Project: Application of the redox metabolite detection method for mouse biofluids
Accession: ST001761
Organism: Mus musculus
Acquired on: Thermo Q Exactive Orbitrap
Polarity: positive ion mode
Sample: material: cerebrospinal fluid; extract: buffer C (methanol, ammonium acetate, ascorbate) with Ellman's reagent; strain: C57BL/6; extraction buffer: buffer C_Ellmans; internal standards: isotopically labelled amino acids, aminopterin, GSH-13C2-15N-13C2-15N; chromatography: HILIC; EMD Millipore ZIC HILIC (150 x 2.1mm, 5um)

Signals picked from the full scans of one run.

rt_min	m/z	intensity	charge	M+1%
13.72	247.226	2.3e4	-	-
13.72	242.914	2.1e4	-	-
13.72	203.006	2.0e4	-	-
13.72	180.159	1.8e4	-	-
13.75	131.085	2.6e4	-	-
13.75	358.979	2.5e4	-	-
13.75	219.983	2.4e4	-	-
13.75	189.148	2.4e4	-	-
13.75	239.128	2.3e4	-	-
13.75	170.165	2.0e4	-	-
13.75	250.051	2.0e4	-	-
13.75	278.247	2.0e4	-	-
13.79	139.050	6.1e4	-	-
13.79	230.139	2.7e4	-	-
13.79	220.177	2.2e4	-	-
13.79	240.096	2.1e4	-	-
13.79	124.112	2.0e4	-	-
13.83	173.153	2.9e4	-	-
13.83	274.994	2.9e4	-	-
13.83	141.139	2.7e4	-	-
13.83	570.456	2.4e4	-	-
13.83	87.092	2.2e4	-	-
13.83	308.885	2.2e4	-	-
13.86	350.326	3.3e4	-	-
13.86	332.005	2.8e4	-	-
13.86	252.123	2.6e4	-	-
13.86	127.075	2.6e4	-	-
13.86	257.967	2.5e4	-	-
13.90	229.235	3.1e4	-	-
13.90	117.102	2.1e4	-	-
13.94	366.066	3.3e4	-	-
13.97	123.080	2.7e4	-	-
13.97	144.102	2.2e4	-	-
14.01	221.003	2.7e4	-	-
14.01	493.349	2.5e4	-	-
14.01	147.076	2.5e4	-	-
14.01	177.039	2.2e4	-	-
14.01	440.943	2.1e4	-	-
14.03	139.018	1.1e5	-	-
14.03	169.086	2.6e4	-	-
14.03	215.164	2.2e4	-	-
14.06	196.105	3.0e4	-	-
14.06	332.998	2.4e4	-	-
14.06	218.949	2.2e4	-	-
14.06	156.077	2.2e4	-	-
14.06	227.200	1.9e4	-	-
14.08	191.077	1.2e5	-	-
14.08	231.069	5.0e4	-	-
14.08	234.149	3.2e4	-	-
14.08	521.381	2.6e4	-	-
14.08	154.086	2.6e4	-	-
14.08	166.144	2.2e4	-	-
14.08	217.107	2.2e4	-	-
14.08	155.081	2.2e4	-	-
14.08	180.102	2.1e4	-	-
14.08	231.097	2.1e4	-	-
14.08	210.108	1.9e4	-	-
14.08	363.046	1.8e4	-	-
14.08	152.071	1.8e4	-	-
14.11	169.095	7.5e4	-	-
14.11	129.102	6.2e4	-	-
14.11	154.123	4.7e4	-	-
14.11	84.081	4.7e4	-	-
14.11	358.200	4.1e4	-	-
14.11	261.121	3.3e4	-	-
14.11	437.345	2.9e4	-	-
14.11	327.252	2.8e4	-	-
14.11	266.078	2.7e4	-	-
14.11	158.173	2.5e4	-	-
14.11	457.157	2.5e4	-	-
14.11	197.154	2.4e4	-	-
14.11	614.482	2.2e4	-	-
14.11	188.129	2.1e4	-	-
14.11	136.100	2.0e4	-	-
14.11	139.087	1.9e4	-	-
14.11	251.135	1.9e4	-	-
14.11	116.002	1.9e4	-	-
14.13	208.133	2.5e4	-	-
14.13	174.112	2.0e4	-	-
14.13	90.095	1.9e4	-	-
14.16	209.074	4.4e4	-	-
14.16	199.091	3.8e4	-	-
14.16	98.984	3.6e4	-	-
14.16	226.086	3.5e4	-	-
14.16	249.067	2.8e4	-	-
14.16	267.112	2.7e4	-	-
14.16	191.103	2.2e4	-	-
14.16	422.337	2.2e4	-	-
14.16	405.299	2.0e4	-	-
14.16	297.040	1.9e4	-	-
14.18	355.154	3.7e4	-	-
14.18	445.119	2.7e4	-	-
14.18	752.513	2.2e4	-	-
14.18	187.133	1.8e4	-	-
14.21	177.109	2.7e4	-	-
14.21	311.944	2.5e4	-	-
14.21	217.950	2.4e4	-	-
14.21	140.959	2.2e4	-	-
14.21	183.138	2.0e4	-	-
14.23	164.128	2.9e4	-	-
14.23	237.169	2.8e4	-	-
14.23	154.050	2.2e4	-	-
14.23	499.204	2.1e4	-	-
14.23	129.091	2.1e4	-	-
14.23	118.050	1.9e4	-	-
14.23	91.054	1.9e4	-	-
14.26	358.979	3.0e4	-	-
14.26	154.948	2.3e4	-	-
14.26	493.407	2.0e4	-	-
14.26	154.134	1.9e4	-	-
14.28	294.227	3.3e4	-	-
14.28	278.268	2.5e4	-	-
14.28	129.066	2.3e4	-	-
14.28	143.081	2.2e4	-	-
14.28	151.075	1.9e4	-	-
14.28	209.165	1.8e4	-	-
14.28	189.148	1.8e4	-	-
14.31	206.067	2.9e4	-	-
14.31	464.143	2.6e4	-	-
14.31	180.159	2.4e4	-	-
14.31	573.491	1.8e4	-	-
14.33	122.060	2.8e4	-	-
14.33	344.227	2.0e4	-	-
14.33	280.162	2.0e4	-	-
14.33	155.982	2.0e4	-	-
14.33	136.112	1.8e4	-	-
14.36	203.007	2.1e4	-	-
14.39	415.042	3.8e4	-	-
14.39	708.487	3.4e4	-	-
14.39	468.389	3.0e4	-	-
14.39	183.101	2.9e4	-	-
14.39	121.076	2.7e4	-	-
14.39	380.336	2.7e4	-	-
14.39	101.071	2.5e4	-	-
14.39	364.136	2.4e4	-	-
14.39	309.227	2.3e4	-	-
14.39	208.133	2.2e4	-	-
14.39	292.908	2.1e4	-	-
14.39	79.021	2.1e4	-	-
14.39	425.286	2.0e4	-	-
14.39	520.435	2.0e4	-	-
14.39	126.091	1.9e4	-	-
14.41	445.977	1.2e5	-	-
14.41	147.076	5.3e4	-	-
14.41	442.037	4.7e4	-	-
14.41	664.461	4.2e4	-	-
14.41	185.092	4.0e4	-	-
14.41	367.005	3.7e4	-	-
14.44	100.039	2.5e4	-	-
14.44	213.185	1.8e4	-	-
14.46	139.018	1.0e5	-	-
14.46	74.094	4.3e4	-	-
14.46	166.064	3.0e4	-	-
14.46	294.206	2.5e4	-	-
14.46	99.055	2.0e4	-	-
14.49	415.211	3.2e4	-	-
14.49	394.352	3.0e4	-	-
14.49	327.252	2.5e4	-	-
14.51	685.201	2.6e4	1	70
14.51	300.201	2.3e4	-	-
14.51	289.273	2.1e4	-	-
14.51	195.138	1.8e4	-	-
14.54	98.984	4.1e4	-	-
14.54	128.071	3.2e4	-	-
14.54	156.102	2.8e4	-	-
14.54	305.268	2.7e4	-	-
14.54	194.154	2.7e4	-	-
14.54	240.096	2.5e4	-	-
14.54	252.123	2.5e4	-	-
14.54	312.228	2.4e4	-	-
14.56	488.300	3.5e4	-	-
14.56	117.102	2.7e4	-	-
14.56	118.068	2.4e4	-	-
14.56	308.885	2.3e4	-	-
14.59	143.118	2.7e4	-	-
14.59	180.159	2.3e4	-	-
14.59	120.089	2.1e4	-	-
14.61	332.999	2.4e4	-	-
14.61	140.971	2.3e4	-	-
14.61	285.200	2.3e4	-	-
14.61	174.112	2.1e4	-	-
14.61	306.300	2.0e4	-	-
14.61	401.010	1.8e4	-	-
14.64	230.175	3.1e4	-	-
14.64	112.095	2.4e4	-	-
14.64	235.153	1.9e4	-	-
14.66	418.961	1.0e5	-	-
14.66	111.117	2.9e4	-	-
14.66	141.066	1.9e4	-	-
14.69	197.101	5.5e4	-	-
14.69	175.111	3.9e4	-	-
14.69	431.003	3.2e4	-	-
14.69	417.040	2.1e4	-	-
14.69	478.919	2.1e4	-	-
14.71	184.130	7.5e4	-	-
14.71	175.112	4.6e4	-	-
14.71	116.071	3.4e4	-	-
14.71	612.181	3.3e4	-	-
14.71	138.105	3.2e4	-	-
14.71	122.084	2.7e4	-	-
